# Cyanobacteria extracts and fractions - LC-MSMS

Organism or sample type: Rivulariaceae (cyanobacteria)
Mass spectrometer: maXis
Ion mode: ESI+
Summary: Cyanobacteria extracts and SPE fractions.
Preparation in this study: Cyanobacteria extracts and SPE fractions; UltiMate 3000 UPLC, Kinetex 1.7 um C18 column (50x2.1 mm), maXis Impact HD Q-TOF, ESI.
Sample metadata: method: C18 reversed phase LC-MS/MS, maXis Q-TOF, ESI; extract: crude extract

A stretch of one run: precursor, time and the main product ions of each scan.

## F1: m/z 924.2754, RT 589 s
223.0480[18.1]
225.0277[6.0]
281.0387[9.6]
284.9978[15.6]
297.0710[8.6]
299.0505[29.3]
300.0513[8.0]
341.0090[11.0]
355.0616[100.0]
356.0622[33.1]
357.0595[18.1]
359.0201[32.8]
360.0208[10.7]
361.0181[6.4]
371.0932[43.5]
372.0939[14.1]
373.0876[9.8]
415.0298[5.5]
429.0831[34.4]
430.0837[13.5]
431.0826[8.2]
445.1142[13.7]

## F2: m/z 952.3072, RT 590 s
239.0782[14.0]
299.0513[11.8]
355.0609[34.4]
359.0201[18.0]
433.0703[41.1]
434.0732[15.2]
435.0674[12.2]
467.0975[32.1]
468.0954[13.5]
507.0918[15.5]
541.1187[100.0]
542.1201[51.1]
543.1155[35.7]
589.2076[14.4]
615.1371[21.0]
616.1420[12.0]
621.2382[20.3]
622.2398[11.5]
639.2472[25.0]
640.2510[11.9]
671.2726[57.1]
672.2753[23.8]

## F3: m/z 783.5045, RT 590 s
355.0623[0.6]
403.2398[1.3]
477.1799[1.2]
601.3668[0.6]
648.5566[0.5]
720.6194[0.7]
728.5257[4.1]
729.5298[0.9]
755.4883[1.3]
756.4930[0.6]
779.5712[0.7]
779.6092[1.1]
780.1724[0.7]
780.5820[2.6]
781.1839[6.1]
781.5833[3.9]
783.5049[100.0]

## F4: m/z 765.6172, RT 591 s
105.0424[1.7]
107.0602[1.1]
116.0457[6.0]
130.0268[1.7]
194.0616[3.5]
212.0763[3.5]
271.1307[2.5]
273.1463[2.0]
402.2940[34.8]
403.2978[11.5]
404.3059[2.7]
420.3087[1.6]
437.3354[2.2]
461.3678[8.7]
462.3722[2.3]
481.2985[3.2]
704.5248[5.2]
705.5265[1.7]
763.2390[5.8]
763.5630[13.0]
765.6176[100.0]

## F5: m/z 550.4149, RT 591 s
105.0430[39.2]
119.0611[75.1]
121.0762[45.8]
133.0414[63.5]
133.0783[57.9]
145.0786[70.4]
147.0932[62.3]
157.0803[86.8]
159.0954[50.7]
171.0977[53.1]
173.1126[44.9]
175.1303[43.9]
177.1442[48.4]
183.0975[42.5]
185.1140[49.1]
197.1140[54.9]
199.1313[36.4]
203.1261[54.3]
205.1407[46.9]
209.1150[60.2]
459.3574[42.4]
548.5168[100.0]

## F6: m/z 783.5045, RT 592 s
223.0495[1.6]
262.2363[1.3]
299.0446[1.6]
385.2096[2.0]
409.1946[2.5]
477.1823[2.8]
551.2589[3.0]
648.5497[1.5]
714.4313[1.3]
720.5969[1.5]
728.5289[13.9]
729.5356[7.3]
747.6120[1.3]
755.4986[2.9]
763.5256[1.4]
779.6018[6.1]
780.5837[28.1]
781.1863[20.2]
781.4927[2.7]
781.5819[15.3]
781.7704[1.5]
783.5051[100.0]

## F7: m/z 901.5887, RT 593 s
531.2380[11.9]
532.2393[3.8]
559.2321[10.2]
560.2372[4.2]
563.2636[13.7]
564.2678[5.3]
590.2522[4.0]
591.2596[100.0]
592.2624[41.6]
593.2668[8.9]
622.2798[9.5]
623.2859[29.5]
624.2896[12.4]
869.5629[18.1]
870.5652[11.7]
871.5649[3.8]
901.5883[32.4]

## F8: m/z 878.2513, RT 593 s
149.0236[34.3]
167.0350[20.6]
221.0680[20.6]
239.0765[17.6]
299.0506[21.3]
355.0586[31.0]
359.0210[15.6]
390.1737[100.0]
391.1805[16.0]
525.2462[26.5]
541.1168[19.4]
542.1191[14.3]
543.1203[13.7]
551.2295[15.7]
569.2383[31.2]
594.9343[36.8]
595.9430[19.4]
596.9343[16.0]
600.2570[14.7]
601.2614[36.6]
683.0150[15.4]
684.0110[17.3]

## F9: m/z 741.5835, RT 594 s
116.0453[6.4]
149.0237[3.7]
167.0352[4.0]
221.0681[3.3]
239.0799[3.5]
299.0502[3.6]
359.0218[2.1]
378.2912[10.8]
379.2969[3.0]
380.3083[29.4]
381.3128[7.0]
437.3753[2.4]
439.3833[7.1]
442.2907[2.1]
459.3160[13.4]
460.3180[4.1]
460.9449[4.3]
478.9552[2.8]
613.5130[2.9]
724.5515[3.6]
739.6003[25.0]
741.5887[100.0]

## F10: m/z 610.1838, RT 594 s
73.0163[6.3]
147.0435[6.2]
149.0231[12.8]
167.0352[10.4]
221.0685[18.1]
239.0802[36.6]
240.0812[7.0]
266.9861[11.9]
281.0385[13.0]
284.9979[31.4]
285.9977[7.4]
286.9959[4.9]
299.0508[34.8]
300.0518[9.9]
301.0481[5.6]
344.9678[5.1]
355.0612[100.0]
356.0617[33.6]
357.0591[19.2]
400.9774[10.3]
415.0309[8.2]
418.9891[12.2]

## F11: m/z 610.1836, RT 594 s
73.0160[9.2]
147.0432[7.5]
149.0233[16.2]
167.0354[15.4]
221.0683[21.7]
239.0800[38.4]
240.0811[8.3]
266.9858[14.3]
281.0388[14.9]
284.9976[35.5]
285.9986[9.5]
299.0502[38.6]
300.0501[8.9]
301.0489[5.3]
344.9678[6.2]
355.0612[100.0]
356.0617[34.0]
357.0588[19.9]
400.9769[10.3]
415.0302[9.7]
418.9890[13.5]
419.9899[5.6]

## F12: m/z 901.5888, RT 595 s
531.2372[11.2]
532.2415[4.4]
559.2324[10.2]
560.2354[4.0]
563.2629[12.6]
564.2661[4.7]
590.2514[4.0]
591.2588[100.0]
592.2614[42.3]
593.2651[9.6]
622.2786[9.7]
623.2853[30.3]
624.2883[11.4]
628.2390[3.5]
869.5604[17.8]
870.5636[12.2]
871.5677[3.1]
901.5872[32.6]

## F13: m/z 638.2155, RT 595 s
95.0575[48.6]
109.0758[24.3]
255.2182[28.9]
284.2459[31.4]
355.0587[49.3]
355.2119[35.0]
379.1850[38.6]
379.2591[32.5]
438.3199[24.3]
465.2164[25.0]
604.4865[33.9]
634.5160[51.4]
635.1140[53.5]
635.4362[46.4]
635.5185[73.9]
635.5530[100.0]
636.1494[72.9]
636.3911[37.1]
636.4476[37.5]
636.5042[49.3]
636.5435[74.6]
636.6410[28.9]

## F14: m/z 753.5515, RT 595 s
239.2211[1.0]
313.2625[2.2]
475.3238[0.9]
497.3050[21.6]
498.3072[5.6]
499.3099[1.3]
753.5508[100.0]

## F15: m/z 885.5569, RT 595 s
239.0795[3.7]
355.0623[4.1]
359.0212[3.2]
429.0799[2.2]
531.2364[2.5]
547.2308[6.5]
548.2408[4.6]
549.2523[5.9]
550.2537[2.3]
573.2429[2.1]
591.2589[31.1]
592.2628[10.6]
606.2481[6.7]
607.2550[28.9]
608.2613[22.2]
609.2692[38.6]
610.2711[9.6]
753.5496[5.0]
754.5433[2.7]
851.5363[2.4]
869.5634[2.0]
885.5566[100.0]

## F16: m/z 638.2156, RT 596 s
115.0615[17.7]
119.0637[14.1]
135.0922[14.3]
147.0937[18.4]
239.0818[38.3]
283.2513[19.7]
285.0057[21.5]
286.0129[14.1]
293.1366[14.3]
297.1716[27.4]
355.0598[50.2]
357.0639[20.4]
606.6260[14.1]
635.1118[29.1]
635.1468[43.9]
635.3986[14.3]
635.4350[22.4]
635.5099[54.0]
636.1017[20.8]
636.1608[22.0]
636.4298[19.1]
636.5168[100.0]

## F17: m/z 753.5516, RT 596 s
239.2211[0.9]
313.2633[2.6]
475.3222[1.2]
497.3053[23.4]
498.3080[5.8]
499.3105[1.2]
750.5952[0.7]
753.5513[100.0]

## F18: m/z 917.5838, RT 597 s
551.2639[100.0]
552.2683[57.6]
553.2720[14.5]
579.2609[3.8]
607.2544[6.1]
638.2737[6.0]
639.2814[50.3]
640.2847[20.7]
641.2817[5.4]
830.5745[10.5]
831.5775[6.6]
885.5568[3.9]
917.5837[71.3]

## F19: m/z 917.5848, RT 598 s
551.2643[100.0]
552.2689[56.9]
553.2730[14.3]
579.2599[4.4]
607.2559[5.9]
638.2744[5.0]
639.2822[44.8]
640.2857[18.7]
641.2816[4.8]
830.5751[9.9]
831.5780[5.6]
885.5580[3.4]
917.5845[57.1]

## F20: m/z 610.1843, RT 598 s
73.0161[7.4]
147.0436[6.7]
149.0229[14.9]
167.0354[14.5]
221.0686[20.9]
225.0269[4.8]
239.0801[36.5]
240.0816[8.3]
266.9870[13.1]
281.0392[14.2]
284.9978[34.8]
285.9983[9.1]
299.0508[37.8]
300.0512[9.2]
301.0495[4.9]
344.9685[6.5]
355.0615[100.0]
356.0622[35.5]
357.0595[20.0]
400.9789[10.2]
415.0303[10.1]
418.9891[12.8]

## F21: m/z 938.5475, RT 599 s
523.1944[10.8]
541.2071[20.1]
542.2090[8.7]
555.1868[6.3]
572.2266[10.5]
573.2336[57.7]
574.2380[41.9]
575.2389[21.3]
576.2416[8.7]
591.2460[16.5]
592.2477[7.9]
601.2301[15.0]
602.2319[7.0]
629.2302[5.9]
657.2907[8.3]
659.2710[12.6]
660.2443[100.0]
661.2462[59.6]
662.2460[30.3]
663.2487[8.3]
935.5948[7.9]
938.5454[15.3]

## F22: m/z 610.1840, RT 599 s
73.0160[9.8]
147.0437[7.7]
149.0227[17.1]
167.0355[15.0]
221.0685[22.6]
239.0803[38.3]
240.0811[9.0]
266.9861[14.6]
281.0390[16.4]
284.9979[37.1]
285.9983[9.4]
299.0508[38.5]
300.0516[10.9]
301.0486[4.9]
344.9669[7.5]
355.0616[100.0]
356.0620[32.9]
357.0594[18.9]
400.9783[11.1]
415.0316[9.4]
418.9901[12.8]
419.9900[4.9]

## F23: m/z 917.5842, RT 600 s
551.2647[76.8]
552.2689[47.2]
553.2731[14.9]
565.2433[9.5]
579.2585[27.7]
580.2626[14.4]
606.2518[6.2]
607.2531[21.3]
608.2586[9.0]
638.2739[6.1]
639.2817[77.6]
640.2860[40.0]
641.2811[8.7]
779.5695[7.8]
780.5721[4.7]
799.5580[6.1]
830.5742[9.4]
831.5823[5.7]
885.5580[31.4]
886.5585[22.2]
887.5654[6.4]
917.5839[100.0]

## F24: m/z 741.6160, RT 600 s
116.0458[5.7]
237.0648[4.0]
265.2372[1.4]
299.0486[2.4]
336.3166[2.0]
378.2941[6.0]
380.3083[37.0]
381.3132[10.2]
382.3162[1.8]
439.3828[7.5]
440.3860[2.1]
739.6008[14.9]
741.6163[100.0]

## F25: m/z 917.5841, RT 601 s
503.2407[8.0]
521.2500[7.2]
551.2642[9.5]
552.2711[18.5]
553.2740[5.4]
565.2440[12.5]
566.2473[5.1]
579.2597[38.4]
580.2633[18.6]
606.2464[9.0]
607.2548[27.6]
608.2578[10.8]
639.2817[72.8]
640.2850[29.4]
641.2863[8.8]
799.5558[8.4]
800.5580[5.2]
858.5690[4.7]
885.5577[45.8]
886.5610[28.4]
887.5616[8.3]
917.5844[100.0]

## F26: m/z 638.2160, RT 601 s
95.0523[15.7]
111.0549[19.8]
144.9130[16.8]
163.1247[15.2]
233.0632[27.5]
237.0661[41.6]
243.1268[15.5]
284.2545[20.9]
343.1708[15.0]
355.0580[25.4]
356.3741[18.4]
395.1763[70.5]
574.5195[48.6]
581.4876[15.5]
604.5636[26.1]
620.5953[17.3]
635.1449[68.4]
635.4253[22.9]
635.5232[100.0]
636.1493[45.5]
636.4419[23.9]
636.5306[85.7]

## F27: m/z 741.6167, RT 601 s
116.0455[7.4]
237.0642[5.5]
265.2417[2.3]
299.0501[1.5]
378.2907[5.8]
379.2964[1.5]
380.3091[37.8]
381.3126[10.7]
398.3187[1.5]
437.3706[1.5]
439.3835[8.5]
440.3883[2.2]
739.6010[11.8]
741.6150[100.0]

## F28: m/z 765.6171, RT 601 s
116.0461[5.9]
175.1258[1.0]
358.3032[1.0]
402.2944[33.7]
403.2964[10.2]
404.3029[2.0]
461.3685[9.6]
462.3743[2.5]
704.5233[7.7]
705.5286[3.5]
763.5972[1.5]
765.6161[100.0]

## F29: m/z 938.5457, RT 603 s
525.2112[4.0]
555.1855[12.4]
556.1896[6.7]
573.2343[3.4]
574.2386[3.3]
601.2294[100.0]
602.2313[52.4]
603.2308[24.2]
604.2325[6.3]
628.2162[9.2]
629.2227[12.0]
630.2239[5.9]
660.2438[18.1]
661.2471[11.5]
662.2464[5.5]
879.5298[11.4]
880.5334[8.7]
881.5346[5.1]
938.5453[10.6]

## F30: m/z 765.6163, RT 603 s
116.0450[4.1]
358.3052[1.0]
402.2938[32.7]
403.2971[8.3]
404.3040[2.4]
461.3695[7.6]
462.3709[3.2]
704.5246[3.2]
765.6166[100.0]

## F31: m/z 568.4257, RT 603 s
95.0579[28.0]
107.0597[48.2]
109.0748[30.6]
119.0605[82.9]
121.0768[37.4]
123.0922[28.9]
133.0780[45.0]
145.0793[65.8]
147.0943[47.2]
157.0788[56.2]
159.0953[41.1]
165.1073[29.1]
171.0970[37.5]
175.1292[28.5]
177.1446[36.5]
183.0988[34.8]
185.1134[30.5]
197.1147[45.4]
211.1315[33.3]
444.3718[100.0]
445.3734[36.1]
536.4373[36.5]

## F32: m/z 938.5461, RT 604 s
525.2122[4.1]
555.1866[13.1]
556.1896[6.6]
601.2297[100.0]
602.2319[51.3]
603.2307[24.8]
604.2321[6.3]
628.2165[7.8]
629.2230[10.8]
630.2242[4.9]
660.2438[16.8]
661.2469[10.0]
662.2451[4.9]
879.5322[10.8]
880.5350[8.5]
881.5352[4.2]
938.5450[9.8]

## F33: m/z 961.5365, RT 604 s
579.2215[45.8]
580.2236[21.3]
581.2217[11.3]
623.2125[100.0]
624.2144[51.0]
625.2130[24.3]
626.2139[6.6]
651.2076[65.2]
652.2087[34.8]
653.2069[16.6]
682.2260[77.8]
683.2292[44.7]
684.2291[23.9]
685.2315[6.9]
961.5355[17.5]

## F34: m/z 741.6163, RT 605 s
116.0454[6.3]
265.2398[1.7]
378.2952[4.1]
379.2997[1.4]
380.3088[42.8]
381.3130[10.4]
382.3133[1.5]
439.3848[8.5]
440.3902[1.7]
739.5971[12.1]
741.6162[100.0]

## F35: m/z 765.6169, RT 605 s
116.0454[4.7]
161.1119[1.3]
402.2930[34.8]
403.2982[9.0]
404.3036[1.6]
461.3679[7.3]
462.3682[2.9]
704.5283[2.6]
705.5303[1.3]
763.5968[1.7]
765.6169[100.0]

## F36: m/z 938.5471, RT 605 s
525.2123[3.6]
555.1871[9.5]
556.1893[4.7]
601.2302[100.0]
602.2328[52.8]
603.2313[24.2]
604.2337[6.1]
628.2176[6.0]
629.2234[8.1]
630.2255[3.6]
660.2446[18.0]
661.2472[11.4]
662.2473[5.5]
879.5321[8.7]
880.5361[6.7]
881.5356[3.6]
938.5471[8.4]

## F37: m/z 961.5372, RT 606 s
579.2216[46.5]
580.2226[21.9]
581.2225[12.2]
582.2223[4.0]
623.2119[100.0]
624.2147[48.2]
625.2147[26.6]
626.2163[5.2]
651.2083[57.1]
652.2105[31.7]
653.2097[11.8]
654.2101[3.1]
682.2265[79.7]
683.2303[49.3]
684.2307[24.3]
685.2288[7.5]
961.5362[9.3]

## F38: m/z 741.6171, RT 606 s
116.0459[5.8]
265.2394[2.2]
334.2999[1.3]
378.2940[3.7]
380.3095[38.5]
381.3140[6.7]
382.3156[1.5]
439.3863[8.2]
440.3904[3.2]
739.6028[10.9]
741.6159[100.0]

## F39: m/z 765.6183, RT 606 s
101.0444[4.1]
102.1004[2.4]
116.0453[4.7]
133.0797[1.0]
161.1128[1.1]
269.2145[1.0]
287.2245[1.6]
356.2868[1.0]
402.2928[32.4]
403.2981[9.9]
404.3024[2.2]
420.3050[1.2]
461.3705[6.3]
462.3737[2.9]
704.5262[5.7]
705.5292[2.9]
706.5239[1.3]
763.6052[1.5]
765.6171[100.0]

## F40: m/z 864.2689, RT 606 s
223.0483[13.4]
237.0645[56.2]
238.0650[11.5]
281.0393[11.0]
284.9982[13.4]
297.0713[6.8]
299.0506[30.0]
300.0523[9.1]
341.0089[10.1]
355.0617[100.0]
356.0623[36.1]
357.0601[18.6]
359.0202[29.7]
360.0213[9.1]
371.0934[35.7]
372.0947[13.3]
373.0882[8.1]
415.0307[6.7]
429.0833[28.3]
430.0849[11.0]
431.0802[6.9]
445.1148[12.0]

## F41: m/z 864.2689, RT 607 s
223.0479[12.4]
225.0278[6.2]
237.0646[59.9]
238.0660[12.6]
239.0755[7.6]
281.0392[13.1]
284.9977[16.0]
299.0511[33.6]
300.0524[9.4]
341.0097[10.2]
355.0616[100.0]
356.0627[34.5]
357.0598[17.3]
359.0207[31.2]
360.0211[10.0]
361.0183[6.4]
371.0941[30.7]
372.0944[10.6]
373.0864[6.7]
429.0835[23.2]
430.0843[10.4]
445.1158[10.5]

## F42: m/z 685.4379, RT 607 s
682.5958[0.9]
685.4381[100.0]

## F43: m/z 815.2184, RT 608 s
149.0230[17.1]
167.0358[18.5]
221.0692[21.1]
225.0270[15.7]
239.0804[38.5]
240.0819[8.4]
266.9866[8.4]
281.0391[21.0]
284.9982[23.3]
285.9989[6.4]
299.0507[58.0]
300.0517[15.0]
301.0488[8.9]
341.0094[8.1]
344.9690[8.7]
355.0616[100.0]
356.0623[31.5]
357.0595[19.0]
359.0201[26.4]
360.0196[8.8]
415.0313[13.3]
429.0820[7.5]

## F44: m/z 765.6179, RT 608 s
101.0436[8.0]
102.1010[2.6]
116.0438[2.6]
121.0770[1.2]
203.1618[1.0]
287.2303[1.1]
358.3062[0.9]
402.2941[31.5]
403.2989[10.9]
404.3038[1.5]
461.3705[8.5]
462.3751[2.6]
463.3740[1.1]
704.5256[5.3]
705.5278[3.5]
706.5367[1.0]
763.6096[1.4]
765.6168[100.0]

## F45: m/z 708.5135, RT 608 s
439.1959[17.8]
440.2039[3.6]
495.2641[79.5]
496.2651[29.2]
497.2732[4.2]
551.3280[100.0]
552.3312[37.3]
553.3359[8.3]
607.3911[94.0]
608.3942[40.2]
609.3976[11.1]
639.4923[12.8]
640.4963[4.8]
663.4554[68.9]
664.4603[34.1]
665.4622[10.2]
706.5647[11.0]

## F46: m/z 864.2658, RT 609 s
223.0481[13.7]
225.0284[6.8]
237.0646[58.4]
238.0655[12.6]
239.0751[7.2]
281.0390[11.9]
284.9979[14.2]
297.0715[6.1]
299.0508[31.7]
300.0515[8.9]
341.0089[11.4]
355.0616[100.0]
356.0624[33.9]
357.0593[19.4]
359.0204[29.7]
360.0206[10.0]
371.0935[32.5]
372.0947[11.8]
373.0853[7.0]
429.0827[24.6]
430.0837[9.3]
445.1148[11.1]

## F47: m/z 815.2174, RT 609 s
147.0434[7.6]
149.0231[17.0]
167.0355[15.3]
221.0685[17.4]
225.0275[16.0]
239.0802[36.6]
240.0817[8.2]
266.9854[6.7]
281.0391[18.9]
284.9984[20.8]
299.0508[55.6]
300.0516[15.6]
301.0491[7.9]
341.0095[8.6]
344.9680[7.7]
355.0613[100.0]
356.0621[36.3]
357.0602[18.9]
359.0202[26.2]
360.0211[8.0]
415.0305[17.7]
429.0835[8.7]

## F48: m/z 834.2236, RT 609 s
223.0475[31.9]
225.0293[11.4]
281.0384[16.0]
284.9985[20.3]
297.0711[12.1]
299.0505[47.1]
300.0518[14.0]
301.0496[7.3]
341.0087[6.8]
355.0617[100.0]
356.0623[36.6]
357.0597[21.2]
359.0205[21.3]
360.0212[7.4]
361.0188[5.3]
371.0930[36.3]
372.0934[11.4]
373.0881[10.0]
429.0825[18.2]
430.0833[8.1]
431.0823[5.7]
445.1148[6.6]

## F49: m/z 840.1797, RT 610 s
223.0471[6.8]
224.0492[5.9]
225.0441[5.2]
284.9983[6.1]
286.9979[5.3]
299.0510[11.5]
300.0526[8.4]
301.0497[7.9]
355.0608[17.6]
356.0634[17.1]
357.0618[21.4]
358.0617[6.4]
359.0243[4.0]
361.0175[8.8]
371.0928[5.3]
372.0955[5.0]
373.0892[6.4]
430.0816[4.0]
431.0833[6.0]
664.6302[3.8]
837.4810[5.6]
840.1802[100.0]

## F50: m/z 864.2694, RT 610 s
223.0478[13.4]
225.0277[6.4]
237.0644[61.0]
238.0656[12.2]
239.0717[6.7]
281.0391[12.6]
284.9978[15.7]
297.0715[6.4]
299.0508[33.0]
300.0513[8.7]
341.0089[10.6]
355.0615[100.0]
356.0622[33.3]
357.0595[17.8]
359.0200[31.2]
360.0206[10.1]
371.0934[32.2]
372.0946[11.5]
373.0869[7.8]
429.0829[23.9]
430.0834[9.6]
445.1154[11.2]

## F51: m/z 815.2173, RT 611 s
147.0439[7.8]
149.0232[17.7]
167.0350[17.3]
221.0687[19.5]
225.0273[17.0]
239.0804[40.4]
240.0811[8.8]
266.9866[8.2]
281.0391[19.8]
284.9980[23.0]
299.0509[58.8]
300.0511[16.4]
301.0485[8.5]
341.0091[8.9]
344.9688[9.2]
355.0610[100.0]
356.0627[36.0]
357.0594[18.8]
359.0193[26.1]
415.0314[16.5]
416.0306[7.6]
418.9890[7.7]

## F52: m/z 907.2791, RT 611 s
149.0236[6.9]
167.0360[7.1]
225.0274[7.5]
237.0645[22.0]
239.0786[15.7]
281.0393[14.6]
284.9987[11.5]
299.0507[33.1]
300.0523[9.0]
341.0093[7.9]
355.0616[100.0]
356.0616[31.8]
357.0587[21.1]
359.0204[32.9]
360.0222[10.5]
371.0932[23.5]
372.0930[8.6]
415.0302[8.8]
429.0835[24.1]
430.0846[8.5]
431.0819[6.6]
445.1135[7.3]

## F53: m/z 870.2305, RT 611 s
237.0651[70.6]
238.0658[28.3]
239.0642[27.8]
299.0511[36.4]
300.0515[18.6]
301.0488[20.7]
355.0616[100.0]
356.0620[76.5]
357.0598[95.4]
358.0606[38.3]
359.0198[25.6]
361.0179[25.5]
371.0934[35.0]
372.0946[33.5]
373.0916[43.3]
429.0838[23.5]
430.0840[19.3]
431.0800[33.5]
447.1144[21.9]
866.6741[19.9]
867.6774[18.1]
870.2280[71.0]

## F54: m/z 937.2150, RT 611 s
373.0646[48.1]
374.0656[13.3]
447.0867[17.2]
448.0887[8.8]
467.0987[10.9]
468.0993[6.0]
541.1179[44.8]
542.1212[23.7]
543.1185[12.5]
544.1163[5.9]
601.2317[21.8]
602.2336[10.9]
615.1368[6.2]
627.2455[6.8]
629.2258[5.7]
659.2720[37.2]
660.2710[12.5]
869.2270[100.0]
870.2285[85.6]
871.2249[67.8]
872.2244[30.8]
873.2222[9.1]

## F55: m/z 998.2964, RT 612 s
223.0475[13.1]
281.0390[10.3]
284.9984[11.5]
297.0710[8.5]
299.0508[30.4]
300.0522[7.6]
341.0095[8.5]
355.0615[100.0]
356.0626[32.1]
357.0608[17.6]
359.0209[33.1]
360.0203[12.0]
371.0936[55.1]
372.0949[18.6]
373.0886[11.2]
415.0310[5.6]
429.0832[36.5]
430.0842[16.6]
431.0826[8.3]
445.1152[20.0]
446.1154[6.8]
503.1044[7.0]

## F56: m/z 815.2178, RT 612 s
149.0224[15.9]
167.0342[18.7]
221.0668[19.7]
225.0263[14.1]
239.0800[38.8]
240.0813[10.6]
281.0399[10.4]
284.9956[22.5]
299.0504[51.9]
300.0519[14.3]
341.0088[8.7]
344.9696[9.4]
355.0609[100.0]
356.0626[27.2]
357.0629[12.6]
359.0189[20.9]
360.0193[7.7]
415.0298[19.2]
811.4646[22.5]
812.4702[18.5]
813.4682[9.5]
813.6437[65.4]

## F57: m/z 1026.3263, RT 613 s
167.0351[6.5]
221.0684[7.6]
239.0810[11.9]
281.0371[6.6]
299.0514[14.5]
355.0609[16.7]
356.0620[8.4]
359.0201[8.6]
415.0323[5.6]
429.0836[13.7]
430.0839[6.8]
433.0707[5.5]
467.0984[8.3]
507.0906[13.4]
541.1187[44.4]
542.1188[23.9]
543.1161[14.7]
615.1431[10.4]
616.1382[8.7]
1022.2277[43.2]
1023.2244[100.0]
1024.2247[71.3]

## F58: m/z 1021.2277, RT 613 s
149.0221[3.3]
167.0347[3.5]
221.0679[3.0]
225.0278[3.4]
239.0800[8.1]
281.0387[4.6]
299.0515[13.1]
300.0524[4.0]
355.0624[14.8]
356.0633[4.7]
359.0221[7.5]
415.0316[4.6]
429.0821[8.8]
430.0826[3.8]
467.0989[3.9]
503.1039[4.8]
507.0917[4.5]
541.1188[11.4]
542.1212[5.0]
615.1394[4.6]
1019.2314[14.8]
1021.2269[100.0]

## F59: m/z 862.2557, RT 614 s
223.0473[9.6]
225.0267[5.8]
237.0642[46.9]
238.0656[12.1]
281.0376[10.9]
284.9991[20.0]
299.0510[28.2]
300.0551[6.4]
311.0863[6.1]
341.0102[10.1]
355.0619[100.0]
356.0620[27.7]
357.0591[14.2]
359.0209[27.3]
360.0182[10.7]
371.0951[32.5]
372.0953[8.9]
415.0303[7.9]
429.0824[22.4]
430.0822[5.9]
445.1134[7.6]
862.2573[5.8]

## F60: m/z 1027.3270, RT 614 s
167.0348[11.9]
225.0274[12.6]
239.0796[26.7]
299.0514[23.0]
355.0616[35.3]
356.0622[14.7]
357.0607[14.9]
359.0215[21.2]
429.0848[17.7]
430.0837[13.6]
431.0823[12.5]
467.0975[24.3]
507.0912[28.3]
541.1188[100.0]
542.1193[45.6]
543.1176[34.0]
544.1183[13.9]
615.1390[28.2]
616.1380[18.8]
1023.2266[30.4]
1024.2257[58.0]
1025.2262[33.5]

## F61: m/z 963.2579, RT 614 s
149.0232[22.3]
167.0352[19.3]
221.0683[23.2]
225.0278[27.2]
239.0801[56.8]
281.0394[35.5]
299.0505[100.0]
300.0520[21.6]
301.0493[15.3]
341.0089[16.5]
355.0616[88.3]
356.0627[29.8]
357.0599[16.0]
359.0205[55.2]
360.0217[19.7]
415.0315[32.1]
416.0314[14.9]
429.0829[75.8]
430.0841[27.2]
431.0819[19.6]
503.1052[32.0]
504.1042[14.9]

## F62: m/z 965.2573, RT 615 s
149.0231[29.4]
167.0352[21.6]
221.0690[30.0]
225.0276[35.0]
239.0804[55.1]
240.0801[12.4]
281.0388[32.1]
284.9966[13.2]
299.0503[100.0]
300.0508[26.5]
301.0484[14.3]
341.0105[18.1]
355.0618[68.1]
356.0620[25.9]
357.0599[14.8]
359.0206[60.4]
360.0200[22.7]
361.0189[13.5]
415.0304[26.9]
429.0839[46.6]
430.0836[20.2]
503.1037[12.0]

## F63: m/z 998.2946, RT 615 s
223.0478[14.4]
281.0387[10.0]
284.9978[12.7]
297.0715[7.9]
299.0510[31.1]
300.0512[8.4]
341.0086[10.8]
355.0615[100.0]
356.0619[32.9]
357.0588[19.5]
359.0201[35.2]
360.0204[10.6]
361.0186[6.7]
371.0933[49.0]
372.0943[15.5]
373.0880[10.6]
415.0301[6.3]
429.0828[35.1]
430.0837[14.3]
431.0808[8.3]
445.1145[17.3]
446.1147[6.9]
